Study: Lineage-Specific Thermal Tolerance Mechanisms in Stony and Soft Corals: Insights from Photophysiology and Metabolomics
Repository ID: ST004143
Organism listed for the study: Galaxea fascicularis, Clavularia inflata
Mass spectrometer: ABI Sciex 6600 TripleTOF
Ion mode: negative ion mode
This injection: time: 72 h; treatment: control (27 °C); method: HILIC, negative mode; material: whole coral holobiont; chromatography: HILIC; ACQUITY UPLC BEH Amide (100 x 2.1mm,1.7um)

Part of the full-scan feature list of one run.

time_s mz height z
185 592.355 6.2e3 -
185 522.388 4.8e3 -
185 215.025 3.1e3 -
185 527.284 2.8e3 -
185 371.013 2.4e3 -
186 246.043 3.3e4 1
186 202.053 2.2e4 1
186 309.030 1.5e4 -
186 190.053 1.2e4 -
186 687.505 1.2e4 1
186 433.181 1.2e4 1
186 462.222 8.9e3 -
186 652.367 8.5e3 1
186 552.365 7.5e3 1
186 473.222 7.2e3 -
186 506.322 6.4e3 -
186 336.049 6.3e3 -
186 578.376 4.5e3 -
186 600.326 4.0e3 -
186 634.341 3.7e3 -
186 379.161 3.5e3 -
186 672.309 3.4e3 -
186 511.251 2.9e3 -
187 277.049 3.4e4 1
187 107.025 2.9e4 -
187 151.014 1.2e4 -
187 276.994 1.1e4 -
187 653.498 1.1e4 1
187 528.304 8.2e3 1
187 276.060 5.6e3 -
187 578.342 3.9e3 -
187 368.193 3.7e3 -
187 783.511 2.8e3 -
187 667.374 2.7e4 1
187 712.331 2.1e4 1
187 1050.681 1.6e4 -
187 524.274 1.3e4 1
187 341.145 8.8e3 -
187 639.481 7.4e3 1
187 685.488 6.5e3 1
